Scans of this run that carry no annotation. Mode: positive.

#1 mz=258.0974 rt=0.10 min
* 145.1100   16
* 147.1591   31
* 156.1029   12
* 173.0882   10
* 185.0828   12
* 186.0721   34
* 198.1622   21
* 200.0229   9
* 210.1047   19
* 222.1941   13
* 223.0456   12
* 239.1902   38
* 240.1641   37
* 241.1011   100

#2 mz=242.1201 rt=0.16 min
* 109.1505   11
* 170.1351   5
* 172.1092   10
* 179.1162   7
* 182.0968   44
* 183.1452   12
* 188.2352   7
* 197.2178   9
* 200.8436   11
* 223.1978   23
* 224.1516   100
* 225.1865   31
* 233.1887   9
* 242.1211   34

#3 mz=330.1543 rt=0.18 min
* 145.0662   6
* 186.0491   10
* 244.9134   3
* 248.0837   7
* 248.8923   3
* 271.9533   4
* 287.1937   7
* 288.8575   3
* 295.3344   4
* 303.1124   3
* 311.1170   5
* 312.1846   11
* 313.1547   8
* 330.1544   100

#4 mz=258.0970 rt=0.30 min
* 106.1213   14
* 165.1196   19
* 175.9276   7
* 183.1252   23
* 199.2082   5
* 200.1219   54
* 210.2536   5
* 212.0193   11
* 216.9930   48
* 228.1767   29
* 230.1101   21
* 240.1912   100
* 241.2539   95
* 247.9240   7

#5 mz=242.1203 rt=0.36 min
* 81.0636   14
* 81.9896   9
* 140.0874   24
* 156.9054   10
* 181.2105   14
* 182.0704   100
* 196.2114   16
* 199.0068   23
* 200.1686   24
* 214.2241   20
* 223.2508   38
* 224.2288   52
* 225.1637   33
* 225.7716   10

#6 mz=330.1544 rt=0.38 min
* 145.1176   43
* 164.9814   16
* 186.1414   100
* 211.0536   17
* 230.2696   19
* 244.9871   50
* 248.0565   36
* 249.0733   13
* 254.0093   37
* 258.1335   25
* 285.1665   13
* 295.1938   15
* 312.2721   41
* 313.1972   30

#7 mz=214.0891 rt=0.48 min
* 57.8912   21
* 88.0830   33
* 101.0760   5
* 114.0648   13
* 122.0757   18
* 127.9574   20
* 138.1845   8
* 154.2000   21
* 157.1806   10
* 167.9164   9
* 196.1800   100
* 197.0413   13

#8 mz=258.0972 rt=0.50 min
* 100.1272   11
* 129.0507   19
* 131.1593   13
* 134.1140   7
* 138.1619   6
* 172.1518   6
* 175.0035   13
* 183.1296   6
* 185.9269   7
* 216.1775   7
* 216.9452   28
* 239.2470   35
* 240.2813   13
* 241.1039   100

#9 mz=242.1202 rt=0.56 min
* 71.0690   17
* 109.1455   41
* 121.1146   15
* 158.1181   27
* 196.2151   59
* 198.0717   11
* 200.0381   62
* 201.0701   41
* 205.0493   17
* 207.2231   23
* 208.0396   31
* 215.0987   6
* 223.2771   100
* 225.1427   79

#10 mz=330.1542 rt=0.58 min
* 186.0756   100
* 211.0765   45
* 233.0349   14
* 248.0846   37
* 248.9872   21
* 256.2153   24
* 258.1399   64
* 269.2330   36
* 270.3333   32
* 272.3120   22
* 289.0837   16
* 311.2260   37
* 312.1605   57
* 313.1270   78

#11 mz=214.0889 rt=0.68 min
* 117.1357   5
* 122.0727   11
* 131.1322   4
* 137.1124   55
* 138.9951   47
* 153.1294   9
* 156.1967   22
* 157.0372   31
* 158.2069   9
* 176.2195   6
* 196.0800   100
* 197.1714   52

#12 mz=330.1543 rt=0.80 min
* 145.1437   38
* 186.0981   80
* 187.0023   15
* 244.8813   17
* 248.1160   52
* 253.8584   20
* 255.1958   23
* 258.2137   24
* 270.0350   22
* 285.2369   25
* 286.2340   16
* 311.2070   15
* 312.2451   100
* 313.1367   29

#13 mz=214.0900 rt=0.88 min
* 89.0753   7
* 110.9961   17
* 131.9339   5
* 151.9557   20
* 155.0431   36
* 156.1825   7
* 157.0224   19
* 178.0384   9
* 196.1747   100
* 197.2406   46
* 197.8739   6

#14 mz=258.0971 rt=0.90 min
* 112.1135   49
* 147.1068   50
* 148.0391   24
* 161.1755   36
* 173.9603   19
* 186.1923   78
* 197.9625   43
* 214.2412   29
* 214.9320   25
* 217.0510   48
* 222.2408   38
* 223.0177   65
* 240.1408   62
* 241.2460   100

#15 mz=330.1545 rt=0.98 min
* 186.1044   21
* 211.0359   5
* 245.0055   5
* 248.0453   6
* 249.1426   4
* 251.0639   5
* 258.0847   8
* 270.0767   6
* 271.0086   4
* 272.2601   7
* 283.1525   4
* 312.1604   15
* 313.2191   11
* 330.1530   100

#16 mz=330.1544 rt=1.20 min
* 145.0808   39
* 186.1100   86
* 187.0848   30
* 244.9549   60
* 247.9421   35
* 249.0319   56
* 268.2469   22
* 270.1372   54
* 272.2617   66
* 285.1044   42
* 288.1821   22
* 311.3486   28
* 312.3210   100
* 321.3943   28

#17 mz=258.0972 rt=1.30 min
* 83.0531   3
* 127.0085   2
* 141.1420   5
* 153.1884   4
* 169.1968   5
* 178.1398   4
* 186.2269   13
* 216.9235   21
* 217.9677   3
* 241.2324   37
* 258.1010   100

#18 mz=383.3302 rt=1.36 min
* 147.1472   6
* 157.1264   9
* 163.1328   10
* 213.0569   7
* 239.1544   8
* 247.2556   11
* 253.1889   10
* 271.2681   6
* 299.0689   6
* 323.0179   15
* 325.0953   9
* 339.0737   6
* 365.2989   100
* 366.3214   9

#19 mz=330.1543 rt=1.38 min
* 186.1653   100
* 210.0096   26
* 245.0337   82
* 248.0328   51
* 248.9788   34
* 252.1024   30
* 254.0718   22
* 257.9381   55
* 269.9811   75
* 272.0717   27
* 284.9455   21
* 287.2418   29
* 288.2509   29
* 313.2411   81

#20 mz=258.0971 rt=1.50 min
* 83.0780   39
* 88.0844   9
* 93.0485   10
* 161.0964   19
* 198.1712   89
* 199.8780   33
* 211.1855   68
* 215.0673   24
* 216.2115   21
* 216.9629   30
* 237.0501   17
* 240.1277   98
* 241.0967   100
* 241.9577   9

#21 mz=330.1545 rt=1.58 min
* 145.0190   4
* 186.0472   13
* 198.2131   4
* 242.9296   5
* 244.9237   6
* 247.9364   8
* 254.1143   4
* 258.0886   9
* 269.9860   5
* 284.2920   5
* 311.2874   11
* 312.2746   13
* 313.2244   9
* 330.1505   100

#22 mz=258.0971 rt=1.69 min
* 116.0668   10
* 157.1922   10
* 161.0611   11
* 197.1618   22
* 198.1812   18
* 199.0490   23
* 215.1682   31
* 217.0460   19
* 226.0527   33
* 230.1813   29
* 234.9824   27
* 239.2805   23
* 241.2680   100
* 249.7493   14

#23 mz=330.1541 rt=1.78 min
* 145.1213   59
* 149.0924   40
* 186.1428   98
* 245.0300   49
* 248.0557   43
* 249.0763   64
* 252.9886   43
* 255.2819   22
* 270.1611   100
* 288.3077   23
* 289.0274   24
* 311.2977   43
* 312.2400   67
* 313.1295   100

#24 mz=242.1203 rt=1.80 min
* 97.9800   10
* 139.1000   26
* 143.1846   18
* 156.0762   30
* 168.1328   10
* 182.1345   100
* 197.9711   17
* 199.1416   13
* 200.0672   39
* 201.0241   46
* 201.9606   15
* 210.1812   16
* 224.2515   72
* 225.1250   22

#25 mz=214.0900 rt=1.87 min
* 58.0040   6
* 121.1213   22
* 139.0573   6
* 141.1040   10
* 158.0403   26
* 168.1657   37
* 170.1900   4
* 196.1920   34
* 197.1483   100
* 214.0868   9

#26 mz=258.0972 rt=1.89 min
* 173.1686   6
* 183.1179   7
* 186.1513   23
* 187.0381   8
* 197.9970   16
* 213.2693   9
* 214.9763   21
* 217.0792   9
* 224.2587   9
* 233.0472   7
* 235.0653   20
* 239.2002   30
* 240.2313   34
* 241.2421   100

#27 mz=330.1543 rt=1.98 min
* 128.9488   22
* 186.1711   99
* 214.1330   27
* 245.1084   35
* 248.9803   23
* 253.9791   33
* 256.2008   30
* 258.9169   22
* 270.0727   39
* 271.2413   49
* 273.1164   25
* 288.2123   26
* 312.3290   100
* 313.2299   70

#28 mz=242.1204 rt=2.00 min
* 81.1007   16
* 154.1811   35
* 157.1818   28
* 165.0503   26
* 170.1106   33
* 182.2035   59
* 183.0636   29
* 184.0062   29
* 196.2495   23
* 198.0281   35
* 198.9494   15
* 224.1358   100
* 225.1035   97
* 240.0794   34

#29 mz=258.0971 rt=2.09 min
* 155.1412   18
* 172.1030   17
* 182.1016   13
* 198.0662   40
* 199.1087   43
* 214.9435   13
* 216.2017   82
* 217.1218   95
* 217.8074   10
* 226.1910   17
* 229.1976   65
* 239.1369   20
* 240.0690   61
* 241.1224   100

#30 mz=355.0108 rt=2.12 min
* 238.9847   9
* 245.2738   2
* 247.1217   12
* 251.0679   3
* 265.1456   3
* 279.0994   2
* 281.2836   3
* 292.9552   39
* 294.9167   53
* 299.3008   3
* 308.9433   100
* 311.0433   16
* 336.9968   67
* 338.1167   3

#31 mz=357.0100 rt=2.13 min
* 143.0813   2
* 240.9970   1
* 247.0920   12
* 248.0958   1
* 252.9969   2
* 267.0125   3
* 295.0086   2
* 295.9933   1
* 296.9868   18
* 310.0087   1
* 311.0024   16
* 313.0179   1
* 338.9971   2
* 357.0077   100

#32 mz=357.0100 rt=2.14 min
* 180.9352   3
* 240.9872   7
* 247.0413   14
* 253.1161   4
* 294.0758   4
* 294.9861   42
* 296.2394   8
* 296.9718   60
* 310.1686   12
* 311.0373   100
* 312.1648   8
* 313.0153   16
* 338.1786   12
* 339.0396   62

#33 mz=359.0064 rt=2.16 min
* 242.9717   12
* 247.1130   13
* 295.9964   11
* 297.0105   44
* 298.0013   13
* 298.8969   58
* 311.9359   21
* 312.9488   100
* 314.1262   11
* 314.9800   17
* 339.0096   10
* 339.9846   28
* 341.0754   76
* 342.1696   14

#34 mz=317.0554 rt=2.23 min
* 244.0385   4
* 254.9830   4
* 256.7802   11
* 258.0694   5
* 271.0240   94
* 272.0043   4
* 273.0868   10
* 281.1523   5
* 285.2210   4
* 289.0368   46
* 289.9526   5
* 298.1211   13
* 299.1117   100
* 300.0028   8

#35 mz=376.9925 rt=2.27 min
* 194.1052   3
* 257.0615   3
* 316.0111   2
* 316.7717   5
* 330.9626   100
* 331.8914   3
* 333.0733   3
* 341.1447   4
* 345.2693   8
* 354.8383   4
* 359.0145   40
* 360.0533   8
* 368.0312   4
* 369.1736   33

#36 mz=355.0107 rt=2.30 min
* 180.1332   8
* 181.1268   13
* 223.1093   11
* 281.3170   9
* 293.0478   27
* 295.0213   29
* 297.1177   15
* 308.9912   68
* 311.1294   16
* 319.2980   11
* 323.0780   86
* 336.2400   9
* 337.1385   100
* 338.1186   10

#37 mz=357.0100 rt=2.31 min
* 143.0814   2
* 247.0920   11
* 252.9968   2
* 267.0125   3
* 295.0088   2
* 295.9930   1
* 296.9867   18
* 297.1223   1
* 310.0085   1
* 311.0023   17
* 313.0182   2
* 325.1177   11
* 338.9969   2
* 357.0079   100

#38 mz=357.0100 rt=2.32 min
* 295.1117   18
* 297.0492   36
* 309.9438   11
* 310.9984   61
* 312.2101   12
* 313.1930   12
* 315.1438   27
* 321.2942   10
* 324.2209   11
* 325.1662   100
* 338.3940   19
* 339.1366   97
* 340.1748   30
* 348.7557   96

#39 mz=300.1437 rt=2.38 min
* 106.0370   2
* 185.0641   2
* 226.2733   2
* 240.1502   8
* 241.0927   3
* 254.2257   7
* 255.1170   3
* 256.2130   3
* 268.0749   2
* 271.1133   6
* 281.1962   4
* 282.1169   23
* 283.1359   100
* 285.2558   3

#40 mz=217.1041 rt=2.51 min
* 107.0909   4
* 123.0810   6
* 126.0661   8
* 132.9135   12
* 135.1353   8
* 147.0979   6
* 155.1310   79
* 157.1195   31
* 158.0086   5
* 166.2171   15
* 173.1362   100
* 176.0018   40
* 185.1153   10
* 199.0645   100

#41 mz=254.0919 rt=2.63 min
* 103.1303   22
* 122.1428   23
* 147.0863   25
* 171.0244   27
* 172.0807   60
* 177.1485   19
* 195.1189   51
* 207.2244   32
* 216.2649   23
* 221.2528   19
* 222.1846   65
* 225.1971   20
* 235.1610   51
* 236.1738   100

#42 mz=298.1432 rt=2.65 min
* 154.0681   25
* 155.0868   40
* 176.0970   5
* 216.0790   29
* 239.1066   2
* 255.0905   100
* 263.1492   1
* 266.2124   2
* 267.0797   2
* 279.2462   1
* 280.1520   5
* 281.2004   4

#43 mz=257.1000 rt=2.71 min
* 109.0716   4
* 131.0909   3
* 151.0327   10
* 159.0786   100
* 171.1460   3
* 175.1590   5
* 183.0907   4
* 197.0326   8
* 198.8866   4
* 208.2650   3
* 215.0809   5
* 238.2857   6
* 239.1282   34
* 240.1780   11

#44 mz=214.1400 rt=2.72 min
* 107.9517   13
* 119.1253   10
* 126.1227   29
* 150.1086   28
* 153.0526   12
* 155.9640   8
* 170.1863   44
* 177.0873   12
* 182.0618   18
* 185.2124   11
* 186.1688   97
* 195.1178   41
* 196.2148   100
* 197.0930   86

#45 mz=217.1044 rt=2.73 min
* 111.0928   9
* 114.0918   19
* 115.0761   7
* 132.1281   27
* 133.1259   14
* 155.1148   46
* 160.1376   7
* 171.1153   9
* 173.1813   52
* 176.0098   11
* 181.1149   15
* 189.1692   13
* 198.2064   16
* 199.1104   100

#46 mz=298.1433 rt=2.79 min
* 154.1320   28
* 155.0865   41
* 216.0930   3
* 239.2780   2
* 253.2435   2
* 255.1167   100
* 257.1095   2
* 266.1808   1
* 267.1765   2
* 280.0476   5
* 281.2138   6

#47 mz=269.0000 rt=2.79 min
* 104.9919   100
* 123.0918   2
* 125.1072   3
* 128.9534   5
* 169.0468   2
* 181.0834   5
* 186.9126   2
* 186.9949   26
* 199.1445   3
* 227.9260   3
* 236.1605   1
* 237.9214   2
* 251.1252   1
* 251.1980   1

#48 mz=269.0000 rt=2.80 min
* 105.0603   5
* 123.1060   8
* 181.0598   9
* 187.0041   100
* 194.2383   11
* 209.2158   9
* 210.0854   4
* 211.0637   7
* 223.1859   7
* 225.1491   8
* 233.2492   14
* 250.2528   6
* 251.2538   65
* 252.2281   10

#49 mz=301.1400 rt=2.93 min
* 203.0404   2
* 204.2363   2
* 216.0225   1
* 241.2274   8
* 245.1858   2
* 255.1493   4
* 257.1525   2
* 259.1054   2
* 260.1909   2
* 265.2338   1
* 282.2249   3
* 283.2015   16
* 284.1928   21
* 301.1377   100

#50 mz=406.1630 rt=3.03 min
* 167.0565   8
* 174.1052   10
* 182.1631   8
* 191.0596   97
* 192.0963   7
* 198.1624   9
* 210.0408   100
* 240.0746   14
* 346.1390   10
* 364.1722   10
* 371.2542   7
* 387.2782   19
* 388.2543   46
* 389.2851   12

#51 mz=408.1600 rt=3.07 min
* 192.0768   1
* 194.0922   3
* 210.0872   16
* 211.0909   4
* 235.0799   1
* 390.1695   5
* 408.1612   100

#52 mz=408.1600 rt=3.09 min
* 182.0893   3
* 192.1252   4
* 194.0714   5
* 210.0581   52
* 211.0265   11
* 235.0903   15
* 322.8867   4
* 348.2097   5
* 360.1675   6
* 372.1168   7
* 373.3229   3
* 389.2394   8
* 390.1710   100
* 391.2043   7

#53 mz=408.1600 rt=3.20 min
* 192.0764   3
* 193.0805   1
* 210.0870   23
* 211.0908   5
* 408.1605   100

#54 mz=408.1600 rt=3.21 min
* 194.1633   7
* 210.0319   100
* 211.0781   21
* 235.2724   7
* 373.2532   5
* 389.3594   14
* 390.2039   40
* 391.1458   6

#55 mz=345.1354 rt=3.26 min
* 133.1275   5
* 143.1753   4
* 201.0225   100
* 262.9971   9
* 272.9361   1
* 283.2841   1
* 284.8763   3
* 287.1775   3
* 299.1347   2
* 300.2562   1
* 301.1867   1
* 313.2816   2
* 326.6704   1
* 327.3209   12

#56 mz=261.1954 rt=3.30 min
* 114.1274   39
* 160.0754   3
* 261.1957   100

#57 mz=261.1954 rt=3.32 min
* 131.1021   9
* 145.0134   8
* 191.1006   7
* 198.0223   5
* 201.1181   19
* 203.1241   7
* 204.1248   8
* 205.2227   6
* 215.2010   12
* 217.2639   11
* 219.2703   13
* 225.1994   9
* 243.2218   100
* 244.2043   15

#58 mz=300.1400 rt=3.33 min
* 157.1627   2
* 168.0536   2
* 169.1461   6
* 181.0779   2
* 199.1974   3
* 214.1679   2
* 240.2283   5
* 241.0317   2
* 243.2539   2
* 257.1400   2
* 259.0063   4
* 272.1954   3
* 282.2373   13
* 283.1089   100

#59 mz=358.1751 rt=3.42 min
* 104.1247   17
* 128.1043   9
* 146.0531   100
* 147.0822   6
* 185.1299   19
* 230.1419   8
* 297.1172   8
* 298.0596   11
* 299.0361   8
* 301.1898   7
* 312.6684   7
* 326.0089   11
* 340.2389   23
* 341.0882   23

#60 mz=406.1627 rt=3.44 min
* 210.0168   15
* 277.1070   18
* 291.2320   17
* 324.1863   21
* 334.2300   16
* 346.0603   31
* 346.9438   20
* 348.1238   24
* 362.1312   23
* 365.1378   43
* 371.2884   17
* 387.3200   90
* 388.2268   100
* 389.1747   42

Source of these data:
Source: Homo sapiens
MS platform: LTQ Velos ETD
Method: LC-MS/MS lipidomics positive mode
Material: blood plasma
Clinical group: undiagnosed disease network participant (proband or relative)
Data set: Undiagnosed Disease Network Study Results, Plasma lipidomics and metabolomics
